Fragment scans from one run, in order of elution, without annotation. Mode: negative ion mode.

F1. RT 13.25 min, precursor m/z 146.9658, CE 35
{61.9881, 100}

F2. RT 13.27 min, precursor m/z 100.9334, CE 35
{57.0344, 58}
{63.9102, 56}
{74.0104, 56}
{100.9333, 100}

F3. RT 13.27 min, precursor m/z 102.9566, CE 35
{57.0344, 34}
{59.0136, 100}
{68.0938, 28}

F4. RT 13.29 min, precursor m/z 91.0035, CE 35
{50.2705, 83}
{56.3517, 86}
{59.9676, 82}
{87.6742, 100}

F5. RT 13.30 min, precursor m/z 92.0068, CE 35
{50.2512, 73}
{50.4325, 91}
{55.8307, 75}
{72.2833, 76}
{73.8273, 90}
{90.4256, 100}

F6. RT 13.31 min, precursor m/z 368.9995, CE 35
{65.0833, 4}
{78.9587, 44}
{96.9693, 100}
{101.0272, 5}
{138.9799, 7}
{146.9607, 6}
{158.9247, 6}
{164.9270, 14}
{176.0725, 5}
{176.9355, 7}
{177.2258, 4}
{199.0019, 6}
{271.0219, 8}
{342.8919, 4}
{368.9992, 10}

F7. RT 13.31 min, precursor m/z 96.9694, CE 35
{78.9588, 44}
{79.9571, 100}

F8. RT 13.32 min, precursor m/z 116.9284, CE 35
{73.0292, 6}
{99.9255, 100}
{116.9282, 83}

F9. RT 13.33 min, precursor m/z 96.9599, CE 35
{78.9587, 21}
{79.9571, 48}
{96.9598, 100}

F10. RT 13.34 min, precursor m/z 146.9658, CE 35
{61.9881, 100}

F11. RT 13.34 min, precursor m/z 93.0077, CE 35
{50.7955, 83}
{58.9905, 96}
{59.1695, 80}
{62.6921, 100}

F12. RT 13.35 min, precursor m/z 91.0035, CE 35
{53.3293, 90}
{57.0065, 93}
{62.3086, 100}
{66.3200, 88}
{66.7222, 97}
{74.2030, 90}
{75.3114, 86}
{77.6174, 96}
{84.0597, 90}

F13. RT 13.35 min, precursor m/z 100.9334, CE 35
{62.8940, 44}
{63.0122, 54}
{100.9335, 100}

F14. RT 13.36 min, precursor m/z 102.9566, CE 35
{57.0343, 52}
{59.0136, 100}
{64.0272, 28}
{75.0083, 27}

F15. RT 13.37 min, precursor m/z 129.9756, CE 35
{61.9881, 100}
{82.0670, 2}
{88.0401, 8}
{100.9335, 3}

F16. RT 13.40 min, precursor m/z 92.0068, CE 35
{51.0862, 82}
{51.6611, 85}
{52.9207, 100}
{53.8367, 92}
{78.7543, 91}
{87.4980, 83}

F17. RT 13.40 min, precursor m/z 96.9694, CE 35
{78.9587, 42}
{79.9571, 100}

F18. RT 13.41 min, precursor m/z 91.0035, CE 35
{50.6406, 91}
{57.8075, 100}
{67.0434, 81}
{85.0180, 85}

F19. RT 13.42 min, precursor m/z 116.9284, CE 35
{73.0292, 7}
{99.9255, 100}
{116.9282, 88}

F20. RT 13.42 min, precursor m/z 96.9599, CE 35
{78.9587, 20}
{79.9571, 47}
{96.9598, 100}

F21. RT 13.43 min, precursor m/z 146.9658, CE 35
{61.9880, 100}

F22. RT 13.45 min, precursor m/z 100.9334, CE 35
{52.6616, 68}
{53.7722, 66}
{55.3117, 69}
{70.0946, 66}
{77.3956, 70}
{94.7307, 90}
{100.9335, 100}

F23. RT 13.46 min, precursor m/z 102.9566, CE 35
{57.0343, 37}
{59.0136, 100}
{74.8912, 30}
{78.0838, 29}
{86.0364, 29}

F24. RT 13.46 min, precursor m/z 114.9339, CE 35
{68.9582, 15}
{97.9310, 100}
{109.0881, 13}
{114.9335, 87}

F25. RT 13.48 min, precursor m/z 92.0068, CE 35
{56.5833, 99}
{69.8661, 100}
{78.5466, 90}
{78.8298, 92}
{81.7007, 98}
{86.2534, 89}
{86.2574, 94}

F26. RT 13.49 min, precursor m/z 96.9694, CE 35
{78.9588, 41}
{79.9571, 100}

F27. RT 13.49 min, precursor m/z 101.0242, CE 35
{83.0548, 64}
{83.9305, 97}
{86.0711, 61}
{101.0243, 100}

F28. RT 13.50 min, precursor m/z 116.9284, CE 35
{71.0499, 2}
{73.0292, 6}
{99.9255, 100}
{116.9282, 85}

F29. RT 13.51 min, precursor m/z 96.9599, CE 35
{78.9588, 20}
{79.9571, 48}
{96.9598, 100}

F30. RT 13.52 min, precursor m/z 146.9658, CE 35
{61.9881, 100}
{102.9317, 2}

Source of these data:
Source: Homo sapiens
Mass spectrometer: Thermo Fusion Tribrid Orbitrap
Treatment: before FMT-AID
Clinical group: ulcerative colitis
Material: colon biopsy
Sample: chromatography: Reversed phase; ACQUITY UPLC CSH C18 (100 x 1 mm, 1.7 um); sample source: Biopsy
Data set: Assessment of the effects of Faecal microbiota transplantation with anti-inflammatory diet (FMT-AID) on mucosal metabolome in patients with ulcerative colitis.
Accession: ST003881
